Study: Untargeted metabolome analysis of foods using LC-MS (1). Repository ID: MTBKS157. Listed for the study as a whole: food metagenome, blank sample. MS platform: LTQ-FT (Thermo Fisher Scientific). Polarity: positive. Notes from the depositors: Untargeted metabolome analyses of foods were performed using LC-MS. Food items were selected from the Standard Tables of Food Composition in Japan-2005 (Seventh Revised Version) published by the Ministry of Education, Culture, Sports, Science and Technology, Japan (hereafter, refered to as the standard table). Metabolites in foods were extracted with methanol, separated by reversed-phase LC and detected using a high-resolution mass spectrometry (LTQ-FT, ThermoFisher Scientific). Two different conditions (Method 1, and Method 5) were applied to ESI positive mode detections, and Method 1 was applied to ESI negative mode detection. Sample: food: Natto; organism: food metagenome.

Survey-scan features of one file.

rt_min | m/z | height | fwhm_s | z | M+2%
34.56 | 615.789 | 2.3e5 | 28 | - | -
34.56 | 559.444 | 2.1e5 | 27 | - | -
34.56 | 841.110 | 1.5e5 | 27 | - | -
34.62 | 295.129 | 8.3e5 | 28 | - | -
34.62 | 634.352 | 7.5e5 | 47 | 2 | -
34.62 | 944.468 | 3.9e5 | 31 | 1 | -
34.62 | 502.283 | 2.7e5 | 28 | - | -
34.62 | 1086.523 | 2.1e5 | 27 | - | -
34.62 | 829.361 | 1.7e5 | 24 | - | -
34.69 | 831.390 | 1.1e6 | 19 | - | -
34.69 | 712.328 | 9.0e5 | 27 | 2 | -
34.69 | 302.207 | 6.6e5 | 19 | - | -
34.69 | 598.783 | 4.4e5 | 43 | - | -
34.69 | 598.533 | 3.7e5 | 35 | 2 | -
34.69 | 685.296 | 2.8e5 | 43 | - | -
34.69 | 1120.611 | 2.7e5 | 27 | - | -
34.69 | 839.166 | 2.4e5 | 70 | - | -
34.69 | 856.447 | 2.4e5 | 20 | - | -
34.69 | 797.718 | 2.2e5 | 27 | - | -
34.69 | 486.289 | 2.1e5 | 31 | - | -
34.69 | 1111.505 | 1.5e5 | 35 | - | -
34.76 | 402.260 | 7.9e5 | 16 | - | -
34.76 | 709.828 | 5.8e5 | 54 | - | -
34.76 | 747.089 | 3.7e5 | 140 | - | -
34.76 | 673.352 | 3.5e5 | 19 | - | -
34.76 | 798.041 | 2.5e5 | 39 | 3 | -
34.76 | 316.187 | 2.2e5 | 35 | - | -
34.76 | 717.019 | 1.6e5 | 19 | - | -
34.82 | 565.177 | 8.4e5 | 16 | - | -
34.82 | 808.400 | 8.3e5 | 23 | 1 | -
34.82 | 424.207 | 8.0e5 | 19 | - | -
34.82 | 545.298 | 6.5e5 | 39 | - | -
34.82 | 588.281 | 5.7e5 | 16 | - | -
34.82 | 447.246 | 4.8e5 | 16 | - | -
34.82 | 474.261 | 2.3e5 | 38 | - | -
34.88 | 839.453 | 1.2e6 | 58 | - | -
34.88 | 457.216 | 9.1e5 | 27 | - | -
34.88 | 650.302 | 5.1e5 | 19 | - | -
34.88 | 914.407 | 3.6e5 | 15 | - | -
34.95 | 830.402 | 1.0e6 | 12 | - | -
34.95 | 450.216 | 5.1e5 | 27 | 2 | -
34.95 | 882.430 | 5.0e5 | 62 | - | -
34.95 | 640.263 | 4.4e5 | 19 | - | -
34.95 | 392.218 | 4.1e5 | 15 | - | -
35.01 | 292.129 | 1.0e6 | 19 | - | -
35.01 | 805.461 | 9.2e5 | 16 | - | -
35.01 | 406.746 | 8.3e5 | 15 | - | -
35.01 | 703.366 | 8.3e5 | 19 | - | -
35.01 | 888.389 | 7.0e5 | 43 | 1 | -
35.01 | 570.334 | 4.9e5 | 27 | - | -
35.01 | 569.294 | 3.4e5 | 38 | - | -
35.01 | 613.310 | 1.8e5 | 47 | - | -
35.08 | 572.401 | 1.3e6 | 19 | - | -
35.08 | 493.266 | 4.2e5 | 31 | - | -
35.08 | 661.347 | 2.7e5 | 31 | 1 | -
35.08 | 460.279 | 1.6e5 | 63 | - | -
35.14 | 479.250 | 1.0e6 | 19 | - | -
35.14 | 326.207 | 8.4e5 | 50 | - | -
35.14 | 295.129 | 8.1e5 | 23 | - | -
35.14 | 931.439 | 6.0e5 | 55 | - | -
35.14 | 555.277 | 4.5e5 | 15 | - | -
35.14 | 883.412 | 2.8e5 | 27 | - | -
35.14 | 459.280 | 1.9e5 | 23 | - | -
35.20 | 432.245 | 1.1e6 | 11 | - | -
35.20 | 359.229 | 8.5e5 | 23 | - | -
35.20 | 652.020 | 6.6e5 | 19 | 3 | -
35.20 | 431.286 | 6.0e5 | 11 | - | -
35.20 | 733.380 | 4.6e5 | 27 | 3 | -
35.20 | 691.346 | 4.5e5 | 27 | - | -
35.20 | 550.290 | 3.3e5 | 24 | - | -
35.27 | 1019.490 | 6.5e5 | 70 | - | -
35.27 | 562.070 | 3.8e5 | 122 | - | -
35.27 | 699.820 | 2.2e5 | 32 | - | -
35.27 | 747.377 | 2.2e5 | 16 | - | -
35.27 | 901.415 | 2.2e5 | 31 | - | -
35.33 | 948.430 | 1.2e6 | 20 | 1 | -
35.33 | 316.223 | 1.1e6 | 16 | - | -
35.33 | 682.010 | 1.0e6 | 20 | 3 | -
35.33 | 566.319 | 8.6e5 | 20 | 3 | -
35.33 | 424.208 | 7.9e5 | 20 | - | -
35.33 | 531.312 | 6.3e5 | 20 | - | -
35.33 | 750.202 | 5.6e5 | 62 | - | -
35.33 | 408.213 | 5.1e5 | 20 | - | -
35.33 | 614.738 | 4.6e5 | 43 | - | -
35.33 | 933.438 | 3.1e5 | 27 | - | -
35.33 | 840.468 | 2.0e5 | 20 | - | -
35.40 | 794.469 | 1.0e6 | 20 | - | -
35.40 | 665.362 | 9.9e5 | 20 | - | -
35.40 | 433.134 | 6.2e5 | 20 | - | -
35.40 | 563.830 | 2.9e5 | 32 | - | -
35.40 | 589.326 | 2.5e5 | 28 | - | -
35.40 | 590.338 | 1.9e5 | 39 | - | -
35.47 | 647.674 | 7.6e5 | 28 | 3 | -
35.47 | 769.412 | 6.7e5 | 51 | 1 | -
35.47 | 681.309 | 4.5e5 | 35 | - | -
35.47 | 771.394 | 4.2e5 | 32 | - | -
35.47 | 400.873 | 2.6e5 | 28 | - | -
35.53 | 262.118 | 1.2e6 | 16 | - | -
35.53 | 548.291 | 1.1e6 | 16 | - | -
35.53 | 332.218 | 9.1e5 | 20 | - | -
35.53 | 493.266 | 8.8e5 | 16 | - | -
35.53 | 837.380 | 7.8e5 | 28 | - | -
35.53 | 1149.588 | 7.6e5 | 24 | - | -
35.53 | 859.520 | 7.1e5 | 28 | - | -
35.53 | 1100.511 | 6.6e5 | 16 | - | -
35.53 | 843.093 | 6.1e5 | 504 | - | -
35.53 | 932.436 | 5.6e5 | 55 | - | -
35.53 | 600.804 | 5.6e5 | 39 | - | -
35.53 | 964.822 | 5.1e5 | 299 | - | -
35.53 | 559.309 | 4.4e5 | 35 | - | -
35.53 | 522.294 | 3.5e5 | 28 | - | -
35.53 | 574.268 | 3.2e5 | 24 | - | -
35.60 | 801.509 | 1.2e6 | 16 | 1 | -
35.60 | 605.267 | 1.2e6 | 20 | - | -
35.60 | 674.327 | 1.1e6 | 20 | 2 | -
35.60 | 690.328 | 6.7e5 | 20 | - | -
35.60 | 1105.483 | 6.6e5 | 39 | - | -
35.60 | 562.949 | 5.0e5 | 149 | - | -
35.60 | 517.717 | 4.0e5 | 20 | - | -
35.60 | 501.236 | 3.2e5 | 20 | - | -
35.60 | 847.060 | 3.1e5 | 104 | - | -
35.60 | 881.478 | 2.4e5 | 28 | - | -
35.67 | 685.385 | 1.1e6 | 32 | - | -
35.67 | 413.239 | 5.4e5 | 23 | - | -
35.67 | 962.241 | 5.3e5 | 88 | - | -
35.67 | 405.212 | 5.2e5 | 28 | - | -
35.67 | 416.250 | 5.0e5 | 24 | - | -
35.67 | 457.265 | 4.6e5 | 12 | - | -
35.67 | 759.397 | 3.7e5 | 44 | - | -
35.73 | 699.349 | 8.1e5 | 12 | - | -
35.73 | 757.446 | 7.7e5 | 24 | - | -
35.73 | 849.466 | 7.2e5 | 20 | - | -
35.73 | 787.489 | 6.2e5 | 32 | - | -
35.73 | 379.226 | 6.0e5 | 28 | - | -
35.73 | 471.255 | 4.8e5 | 23 | - | -
35.73 | 316.187 | 3.7e5 | 27 | - | -
35.73 | 883.397 | 3.5e5 | 32 | - | -
35.73 | 404.224 | 3.5e5 | 27 | - | -
35.73 | 990.380 | 3.4e5 | 42 | - | -
35.73 | 1125.864 | 3.0e5 | 27 | - | -
35.73 | 825.372 | 2.7e5 | 24 | - | -
35.80 | 785.468 | 1.1e6 | 20 | - | -
35.80 | 330.202 | 8.7e5 | 27 | - | -
35.80 | 413.276 | 6.3e5 | 23 | - | -
35.80 | 573.301 | 6.0e5 | 81 | - | -
35.80 | 558.315 | 5.9e5 | 12 | - | -
35.80 | 751.352 | 5.2e5 | 39 | - | -
35.80 | 746.392 | 4.8e5 | 43 | - | -
35.80 | 393.186 | 2.8e5 | 23 | - | -
35.80 | 470.295 | 2.6e5 | 24 | - | -
35.80 | 699.811 | 2.2e5 | 32 | - | -
35.86 | 318.202 | 1.2e6 | 19 | - | -
35.86 | 533.267 | 4.3e5 | 57 | - | -
35.86 | 634.323 | 1.9e5 | 31 | - | -
35.86 | 518.084 | 1.8e5 | 27 | - | -
35.92 | 800.405 | 1.1e6 | 45 | - | -
35.92 | 1104.479 | 1.1e6 | 35 | - | -
35.92 | 350.171 | 9.1e5 | 19 | - | -
35.92 | 442.267 | 3.8e5 | 19 | - | -
35.92 | 596.338 | 2.9e5 | 12 | - | -
35.92 | 447.249 | 2.8e5 | 47 | - | -
35.99 | 499.275 | 7.6e5 | 19 | - | -
35.99 | 690.330 | 6.9e5 | 15 | - | -
35.99 | 481.230 | 6.9e5 | 27 | - | -
35.99 | 692.330 | 6.5e5 | 39 | - | -
35.99 | 479.249 | 6.0e5 | 23 | - | -
35.99 | 560.319 | 3.6e5 | 126 | - | -
35.99 | 1023.025 | 3.3e5 | 57 | - | -
35.99 | 639.326 | 2.7e5 | 23 | - | -
35.99 | 1125.465 | 2.2e5 | 41 | - | -
36.05 | 365.206 | 1.3e6 | 19 | - | -
36.05 | 628.368 | 9.0e5 | 27 | - | -
36.05 | 421.208 | 8.7e5 | 15 | - | -
36.05 | 636.299 | 6.3e5 | 37 | - | -
36.05 | 738.326 | 4.5e5 | 19 | - | -
36.05 | 523.632 | 4.3e5 | 15 | - | -
36.05 | 1120.611 | 4.1e5 | 27 | - | -
36.05 | 433.265 | 2.8e5 | 11 | - | -
36.05 | 603.403 | 2.0e5 | 23 | - | -
36.12 | 949.427 | 1.2e6 | 41 | - | -
36.12 | 546.386 | 1.1e6 | 23 | - | -
36.12 | 587.344 | 9.9e5 | 15 | 1 | -
36.12 | 509.333 | 8.2e5 | 15 | - | -
36.12 | 672.357 | 6.5e5 | 22 | - | -
36.12 | 662.337 | 5.0e5 | 23 | - | -
36.12 | 600.759 | 4.6e5 | 15 | - | -
36.12 | 610.563 | 3.3e5 | 93 | - | -
36.12 | 517.792 | 3.1e5 | 19 | - | -
36.12 | 681.686 | 2.8e5 | 23 | - | -
36.12 | 562.742 | 2.7e5 | 39 | - | -
36.18 | 306.679 | 1.3e6 | 15 | - | -
36.18 | 336.192 | 7.4e5 | 19 | - | -
36.18 | 989.381 | 5.9e5 | 47 | - | -
36.18 | 380.217 | 4.9e5 | 27 | - | -
36.18 | 431.287 | 4.7e5 | 19 | - | -
36.18 | 750.330 | 4.7e5 | 15 | - | -
36.18 | 718.352 | 3.9e5 | 34 | - | -
36.18 | 880.483 | 2.2e5 | 26 | - | -
36.24 | 805.395 | 8.7e5 | 41 | - | -
36.24 | 293.149 | 8.3e5 | 19 | - | -
